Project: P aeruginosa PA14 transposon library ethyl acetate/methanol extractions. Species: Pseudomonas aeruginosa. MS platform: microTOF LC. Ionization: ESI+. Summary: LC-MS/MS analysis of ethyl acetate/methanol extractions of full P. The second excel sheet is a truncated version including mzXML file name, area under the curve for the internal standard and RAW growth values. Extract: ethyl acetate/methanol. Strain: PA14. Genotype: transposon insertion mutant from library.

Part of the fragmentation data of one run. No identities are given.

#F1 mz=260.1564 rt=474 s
128.165 [11]
133.053 [9]
146.057 [9]
147.077 [13]
159.064 [16]
163.052 [13]
172.078 [21]
175.064 [100]
176.067 [34]
188.066 [19]
201.076 [14]
216.107 [14]
258.144 [19]

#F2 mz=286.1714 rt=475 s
130.077 [12]
146.054 [25]
147.067 [27]
172.078 [9]
174.054 [22]
175.063 [60]
176.081 [15]
186.057 [100]
187.057 [22]
188.069 [42]
192.059 [8]
201.073 [13]
202.089 [15]
203.087 [11]
272.208 [10]
284.315 [11]

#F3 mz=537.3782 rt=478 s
147.915 [83]
187.912 [54]
281.059 [86]
286.180 [66]
303.138 [54]
332.154 [89]
335.873 [100]
368.130 [40]
370.212 [69]
375.208 [71]
495.359 [60]
497.441 [71]

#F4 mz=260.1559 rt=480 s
105.026 [8]
135.097 [8]
147.068 [13]
159.070 [8]
161.031 [8]
162.052 [10]
163.084 [9]
172.069 [6]
175.062 [100]
176.072 [38]
186.053 [20]
186.925 [10]
187.056 [6]
188.070 [49]
202.116 [5]
205.062 [10]
258.143 [6]
258.264 [7]

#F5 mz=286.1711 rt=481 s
104.948 [7]
146.060 [16]
158.060 [6]
159.064 [18]
161.096 [6]
162.060 [9]
174.054 [20]
175.062 [75]
176.075 [14]
186.054 [100]
187.056 [18]
188.065 [20]
189.075 [15]
196.072 [7]
198.091 [10]
200.109 [5]
201.075 [12]
202.083 [10]
203.095 [9]
227.823 [6]
284.339 [6]

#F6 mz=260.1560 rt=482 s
130.062 [7]
134.054 [5]
146.060 [22]
147.066 [26]
158.052 [8]
159.069 [12]
161.055 [5]
175.061 [100]
176.065 [14]
186.057 [13]
187.056 [10]
188.072 [17]
189.073 [13]
202.082 [10]
216.115 [5]
258.154 [8]

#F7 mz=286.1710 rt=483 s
92.050 [10]
146.058 [38]
147.067 [14]
158.063 [9]
159.078 [13]
170.060 [14]
174.055 [11]
175.063 [100]
176.064 [31]
184.069 [10]
186.052 [71]
187.058 [22]
188.069 [9]
189.075 [10]
198.094 [16]
200.066 [18]
201.075 [14]
202.081 [18]
214.077 [13]
215.095 [9]
224.153 [10]
284.338 [12]

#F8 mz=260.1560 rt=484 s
117.058 [15]
118.067 [14]
146.060 [14]
147.067 [11]
159.062 [22]
160.073 [12]
161.055 [13]
162.057 [22]
172.077 [9]
175.065 [100]
176.069 [18]
186.058 [17]
188.072 [30]
189.075 [14]
190.084 [15]
200.108 [18]
201.074 [10]
228.892 [10]
258.149 [21]

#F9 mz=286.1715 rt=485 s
129.061 [6]
144.041 [5]
146.059 [11]
147.070 [12]
159.090 [9]
160.070 [5]
162.052 [8]
169.097 [5]
174.056 [15]
175.062 [49]
176.065 [16]
180.035 [6]
184.088 [8]
186.054 [100]
188.072 [13]
189.066 [9]
197.085 [5]
198.094 [7]
200.068 [5]
201.074 [5]
202.092 [6]
284.327 [5]

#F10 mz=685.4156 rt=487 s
153.075 [97]
225.041 [77]
232.153 [64]
329.269 [77]
359.013 [84]
363.873 [100]
629.355 [68]
638.487 [64]
663.499 [90]
683.622 [58]

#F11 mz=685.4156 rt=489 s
147.117 [50]
240.146 [50]
241.184 [60]
288.188 [70]
363.155 [82]
525.357 [70]
527.243 [50]
547.605 [60]
553.348 [53]
575.425 [48]
682.464 [65]
683.647 [100]

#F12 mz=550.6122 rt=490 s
129.111 [46]
211.139 [29]
217.099 [26]
260.164 [32]
298.344 [100]
299.348 [35]
313.173 [33]
400.893 [44]
511.388 [19]
512.391 [28]
548.829 [32]

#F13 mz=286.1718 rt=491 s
104.048 [5]
106.061 [6]
132.039 [7]
146.059 [16]
147.061 [10]
158.052 [6]
159.071 [18]
174.047 [13]
175.062 [55]
176.065 [8]
183.058 [5]
186.055 [100]
187.061 [9]
188.072 [31]
189.073 [7]
190.110 [5]
200.071 [11]
202.087 [4]
203.085 [5]
228.092 [4]
268.172 [7]
284.324 [10]

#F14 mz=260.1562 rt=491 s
146.057 [5]
147.065 [28]
159.070 [7]
174.052 [3]
175.060 [100]
176.064 [25]
186.058 [19]
188.066 [8]
202.087 [4]
205.089 [7]
214.095 [5]

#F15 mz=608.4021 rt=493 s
96.086 [100]
173.073 [81]
225.136 [68]
238.115 [87]
239.090 [71]
419.246 [90]
420.291 [71]
523.400 [61]
532.378 [97]
543.198 [77]
606.357 [77]

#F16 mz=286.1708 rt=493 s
132.075 [6]
146.057 [14]
147.070 [6]
160.037 [6]
162.061 [9]
163.051 [7]
172.076 [6]
174.055 [14]
175.061 [58]
186.052 [100]
187.055 [28]
188.070 [18]
189.074 [6]
200.066 [12]
202.078 [8]
202.232 [6]
210.094 [6]
214.113 [6]
228.091 [6]
240.274 [6]
270.211 [7]
284.154 [6]

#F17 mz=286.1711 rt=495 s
70.065 [8]
118.067 [7]
119.073 [9]
130.061 [8]
134.053 [6]
146.060 [18]
159.064 [22]
169.088 [7]
175.062 [100]
176.066 [7]
184.068 [7]
186.056 [79]
187.057 [13]
188.070 [23]
189.075 [26]
198.085 [6]
200.066 [17]
202.087 [30]
256.098 [6]
268.287 [6]
273.153 [8]
284.331 [13]

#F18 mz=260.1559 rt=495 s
133.037 [14]
146.059 [21]
147.066 [27]
158.060 [13]
159.071 [12]
162.043 [11]
175.061 [100]
176.067 [32]
186.054 [33]
188.066 [50]
189.083 [10]
190.075 [23]
200.108 [10]
230.098 [12]
235.085 [9]
248.143 [10]
258.142 [16]

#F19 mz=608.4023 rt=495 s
122.061 [48]
226.123 [62]
258.142 [50]
285.015 [52]
419.991 [67]
559.391 [57]
605.361 [62]
606.443 [100]

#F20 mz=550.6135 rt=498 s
332.152 [68]
379.172 [38]
399.198 [100]
443.284 [76]
464.206 [59]
509.366 [57]
516.265 [57]
547.359 [73]
548.332 [54]
548.874 [78]

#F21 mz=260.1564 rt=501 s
130.068 [8]
146.052 [17]
147.073 [27]
157.091 [8]
162.059 [7]
175.060 [100]
176.062 [41]
177.070 [6]
184.068 [8]
186.058 [8]
188.072 [29]
188.172 [8]
189.076 [9]
196.079 [6]
200.110 [11]
201.082 [8]
202.105 [8]
240.263 [8]
258.145 [9]

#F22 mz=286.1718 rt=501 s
146.064 [11]
147.060 [8]
155.068 [7]
159.066 [15]
162.051 [7]
167.071 [8]
174.052 [12]
175.058 [99]
176.062 [22]
186.051 [100]
187.064 [7]
188.065 [35]
189.070 [12]
197.089 [8]
200.072 [7]
202.090 [10]
203.085 [6]
216.099 [7]
230.185 [7]
231.046 [8]
284.202 [6]
284.327 [11]

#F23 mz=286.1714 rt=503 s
104.048 [8]
120.069 [5]
146.056 [10]
147.064 [8]
158.099 [5]
172.071 [7]
173.081 [4]
174.052 [10]
175.060 [45]
176.063 [22]
183.066 [12]
184.070 [8]
185.081 [4]
186.052 [100]
187.056 [7]
188.067 [46]
189.073 [7]
200.069 [11]
202.086 [15]
225.126 [4]
284.334 [8]
286.175 [73]

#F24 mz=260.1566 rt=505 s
146.057 [17]
147.070 [6]
158.067 [6]
159.064 [14]
160.068 [6]
163.058 [5]
172.073 [12]
173.080 [4]
175.060 [100]
176.069 [10]
186.059 [16]
188.062 [17]
189.073 [6]
214.112 [6]
218.094 [6]
258.148 [9]

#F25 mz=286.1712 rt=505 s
145.082 [3]
147.069 [6]
148.067 [5]
159.073 [5]
172.084 [5]
174.050 [8]
174.972 [3]
175.059 [42]
176.065 [8]
184.067 [4]
186.053 [46]
187.056 [10]
188.069 [20]
189.064 [7]
198.092 [3]
200.066 [10]
201.081 [3]
202.084 [9]
216.094 [3]
229.093 [4]
284.314 [4]
286.174 [100]

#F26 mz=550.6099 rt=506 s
74.096 [5]
142.058 [5]
227.081 [5]
253.106 [6]
260.162 [9]
264.166 [6]
275.971 [5]
298.341 [12]
299.350 [8]
342.135 [5]
343.127 [5]
379.174 [3]
510.398 [6]
543.373 [7]
550.618 [100]

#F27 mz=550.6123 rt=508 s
107.040 [13]
175.141 [12]
260.162 [6]
288.186 [17]
296.326 [11]
298.342 [22]
299.345 [10]
476.312 [15]
479.838 [10]
481.278 [8]
519.454 [11]
533.568 [10]
548.451 [5]
550.619 [100]

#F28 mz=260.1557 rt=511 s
119.073 [7]
120.084 [6]
144.079 [13]
146.052 [9]
147.066 [14]
148.078 [8]
152.989 [8]
158.052 [19]
159.068 [9]
175.062 [100]
176.064 [20]
184.069 [7]
186.063 [13]
187.073 [6]
188.069 [59]
189.075 [16]
190.084 [7]
191.140 [11]
200.079 [9]
202.088 [6]

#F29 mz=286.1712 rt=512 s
91.026 [9]
131.067 [8]
146.065 [9]
146.932 [9]
147.068 [15]
158.052 [9]
159.063 [16]
162.052 [13]
172.074 [7]
174.048 [9]
175.058 [39]
176.063 [17]
184.062 [11]
186.052 [100]
187.060 [7]
188.074 [54]
200.063 [7]
201.077 [17]
202.078 [8]
273.923 [12]
284.332 [7]
